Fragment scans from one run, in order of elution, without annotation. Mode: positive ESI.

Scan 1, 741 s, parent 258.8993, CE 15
intense (over 40%): 100.8942	126.0359	165.0893	171.0676	172.0589	175.1251	189.1146	190.1299	204.1077	213.0723	215.1241	217.1681	223.2359	231.1849	235.0037

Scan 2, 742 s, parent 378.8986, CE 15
intense (over 40%): 122.0963	163.1323	175.1089	179.0089	184.9849	195.0020	224.0284	225.2257	256.1055	265.1614	310.1143

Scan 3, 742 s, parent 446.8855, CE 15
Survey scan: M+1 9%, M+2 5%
intense (over 40%): 174.9374
moderate (10 to 40%): 106.9514	120.9856	158.9624	184.8839	187.1361	198.9328	201.8642	213.1570	240.9209	241.8457	244.9896	279.0138	327.7743	353.1212	385.6657	401.6575	426.9475

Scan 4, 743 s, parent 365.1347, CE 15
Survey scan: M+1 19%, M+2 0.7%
intense (over 40%): 296.9262	365.1369
moderate (10 to 40%): 226.1187	308.9230	310.0995	326.9524

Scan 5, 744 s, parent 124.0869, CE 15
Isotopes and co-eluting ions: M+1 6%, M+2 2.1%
intense (over 40%): 101.0919	124.0873
moderate (10 to 40%): 100.0420	107.0568	110.1085	114.8691

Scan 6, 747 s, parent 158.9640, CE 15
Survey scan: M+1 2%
intense (over 40%): 120.0817	144.0720	147.0689
moderate (10 to 40%): 119.0724

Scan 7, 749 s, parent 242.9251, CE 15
intense (over 40%): 132.8563	161.8445	177.2065
moderate (10 to 40%): 100.1099	105.0675	109.0165	111.9861	124.8704	128.0223	129.0038	141.8891	145.1324	146.0665	150.8830	153.8078	186.1014	193.9461	201.0012	211.0531	215.0318	230.8920	237.7846

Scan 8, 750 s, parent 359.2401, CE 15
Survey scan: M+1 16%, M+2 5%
intense (over 40%): 359.2406
faint (up to 10%): 119.0872	147.0009	158.0980	161.0109	173.0614	204.1047	213.1259	224.0269	248.0907	268.3053	268.3157	278.1352	307.2585	315.1369	319.2779	321.2030	346.7767

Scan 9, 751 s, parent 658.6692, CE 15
intense (over 40%): 166.9533	265.8654	276.9191	286.8662	287.0069	333.1171	340.9648	386.8437	391.1928	442.9418	525.6122	526.7587	528.6696	535.1176	615.3345	618.3159	624.8031	625.0294	625.3616	626.6695	636.6818	658.6746

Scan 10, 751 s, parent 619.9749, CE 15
intense (over 40%): 211.9948	529.8228	580.9871	581.1809	581.3366	595.3434	619.9783
moderate (10 to 40%): 165.0909	198.9877	200.8653	214.9389	275.0308	330.9308	396.8073	400.8971	433.2441	467.4064	471.0597	478.2508	513.8867	586.6579	595.3575

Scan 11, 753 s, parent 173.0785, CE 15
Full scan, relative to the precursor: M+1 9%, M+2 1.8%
intense (over 40%): 127.0558	131.0689	136.0843	157.1027
moderate (10 to 40%): 107.0612	107.0735	120.0555	131.0605	131.0761	134.0687	144.0778	147.1002	148.0858	149.0815	159.0893	159.1008	161.0951

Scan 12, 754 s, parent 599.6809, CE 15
intense (over 40%): 122.9232	227.0863	245.0692	258.9060	282.0633	291.2212	326.8088	341.0820	463.1965	496.9006	532.2430	554.2602	567.3231	583.2426	599.6877
moderate (10 to 40%): 112.8945	226.9487	242.9313	258.8922	329.0564	586.9200	598.0911

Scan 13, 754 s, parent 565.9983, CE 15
intense (over 40%): 158.9631	226.9527	565.9976
moderate (10 to 40%): 124.9188	184.9820	200.8642	200.9556	204.0603	232.8083	239.1757	386.0212	407.2064	486.2306	527.5314	535.3000	541.7760	542.6418	548.3895
faint (up to 10%): 213.8680	214.2229	378.1609	506.1852

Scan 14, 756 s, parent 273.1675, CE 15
intense (over 40%): 161.0920	273.1659
moderate (10 to 40%): 122.0932	123.0939	135.0895	158.1131	159.0975	163.1394	181.0890	187.1217	230.1478	230.1676	231.1451	233.0830	239.0907	246.0788	258.1556

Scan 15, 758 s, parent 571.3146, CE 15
intense (over 40%): 206.2365	219.1373	232.8961	247.8527	332.7628	359.8069	381.1955	410.9362	441.7156	565.8248
moderate (10 to 40%): 220.9527	230.9806	281.7990	298.9003	322.3949	324.6514	333.1207	434.8461	511.2792	512.1509	545.5153	553.4463

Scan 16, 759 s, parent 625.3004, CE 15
intense (over 40%): 595.3417	601.6835
moderate (10 to 40%): 145.1040	235.0436	268.0584	337.2379	406.9278	420.3688	421.8939	462.7404	500.7324	503.2067	506.7920	541.9107	581.8131	584.6000	586.6257	600.6728	601.3337	602.0013	625.2968	625.3071

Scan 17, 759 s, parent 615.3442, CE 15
intense (over 40%): 122.9252	124.9260	158.9620	171.8304	190.9120	209.8990	223.0820	278.9810	373.1895	406.9822	462.1408	601.9336	615.3382
moderate (10 to 40%): 274.7976	365.8843	384.4195	495.0258	502.9616	526.3522	529.2845	584.3428	585.0942

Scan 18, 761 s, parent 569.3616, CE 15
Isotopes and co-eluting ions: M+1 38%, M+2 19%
intense (over 40%): 569.3572
moderate (10 to 40%): 128.9549	194.7993	207.0062	241.0239	287.1439	331.1571	363.8970	375.2025	377.0212	382.9898	398.0294	409.9972	421.3092	421.7276	426.7152	430.2964	431.1192	473.1078	476.4669	499.2386	536.6411

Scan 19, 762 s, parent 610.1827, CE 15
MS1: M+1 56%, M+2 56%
intense (over 40%): 221.0846	266.9990	355.0692	356.0691
moderate (10 to 40%): 147.0663	149.0448	250.9695	268.0012	268.9962	281.0513	282.0512	357.0650	400.9819	401.9867
faint (up to 10%): 207.0320	222.0863	265.0173	326.9620	357.0793	402.9798	415.0406	610.1890

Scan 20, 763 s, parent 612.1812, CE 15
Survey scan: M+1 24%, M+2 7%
intense (over 40%): 147.0652	221.0866	266.9974	355.0636	355.0707	357.0668
moderate (10 to 40%): 149.0456	222.0824	250.9827	267.0030	267.9987	268.0045	268.9944	281.0491	282.0531	356.0642	356.0727	357.0736	455.4820	581.0013	586.3338	612.1832

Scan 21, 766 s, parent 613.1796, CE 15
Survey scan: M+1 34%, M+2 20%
intense (over 40%): 268.9953	281.0508	355.0691	356.0711	357.0668
moderate (10 to 40%): 124.9228	147.0638	221.0816	222.0840	267.9992	269.0034	269.9906	283.0429	283.0551	284.0378	295.0897	311.0790	328.9630	359.0654	402.9909	581.0041	586.9776

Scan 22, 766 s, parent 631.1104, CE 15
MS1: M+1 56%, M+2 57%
intense (over 40%): 631.1117
moderate (10 to 40%): 585.2982	606.6702
faint (up to 10%): 158.9674	174.9383	179.0081	217.2777	217.8386	226.9558	234.8971	243.9407	247.2016	250.9052	296.2981	338.9683	360.0026	390.7940	458.7970	470.7956	499.8340	548.1747	592.2418

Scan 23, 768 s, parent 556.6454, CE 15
intense (over 40%): 118.0511	158.0297	200.8641	217.8333	218.8368	237.1105	271.0330	289.0989	364.9567	427.1638	484.3657	497.1017	518.4493	546.6481
moderate (10 to 40%): 150.1014	167.9507	254.0045	292.1445	428.3038	435.2996	519.2654	541.3969

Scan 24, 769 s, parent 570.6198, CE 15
intense (over 40%): 570.6176
moderate (10 to 40%): 252.8821	267.9254	296.3026	327.7713	332.9940	353.2938	369.7739	372.9708	379.3393	403.0561	407.4193	412.9936	415.4798	458.3387	502.1201	522.5372	524.5261	531.1482	532.0030	555.3912	562.0495

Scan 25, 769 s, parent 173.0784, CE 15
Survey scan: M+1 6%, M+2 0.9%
intense (over 40%): 135.0920	136.1534	144.0805
moderate (10 to 40%): 101.0403	104.0518	108.0685	117.0567	123.0805	132.0799	134.0484	136.9452	161.0995	171.1048

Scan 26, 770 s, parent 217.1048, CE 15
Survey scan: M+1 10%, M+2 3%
intense (over 40%): 115.0564	120.0551	120.0836	121.0774	132.0651	136.0780	161.1037	163.0877	164.0506	171.0868	171.0948	180.0901	203.1129	203.1377
moderate (10 to 40%): 108.0812	123.0841	174.1025	176.0465

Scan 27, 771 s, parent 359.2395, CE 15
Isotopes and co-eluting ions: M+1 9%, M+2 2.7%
intense (over 40%): 359.2405
faint (up to 10%): 105.0315	166.0842	168.9390	178.0766	194.8510	197.0753	211.0180	224.0327	231.0024	261.1051	268.2996	283.8438

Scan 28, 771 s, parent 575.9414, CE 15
intense (over 40%): 233.1725	354.8905	403.2348	498.2636	506.2948	511.2310	516.3369	529.6589	551.3259	551.6544	551.9911	556.2891	558.5873
moderate (10 to 40%): 261.2252	382.1978	397.8091	400.9779	439.9207	443.2279	478.0190	489.1910	496.8982

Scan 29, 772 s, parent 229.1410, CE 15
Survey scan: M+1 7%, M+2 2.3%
intense (over 40%): 147.0584	148.0888	174.1240	185.1691	202.7891	221.7471	224.8697	226.2756
moderate (10 to 40%): 112.9558	127.0508	140.0648	142.0870	149.9507	156.9616	173.0788	186.1061	191.1499	207.0030	210.2291	211.1645	216.1357	229.1425

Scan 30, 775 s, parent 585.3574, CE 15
intense (over 40%): 112.8954	133.0888	137.8338	196.9925	260.3125	264.9616	457.3196
moderate (10 to 40%): 158.9634	194.9624	199.0839	207.0030	208.8909	248.8819	315.9289	385.2571

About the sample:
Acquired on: Waters SYNAPT G2-S
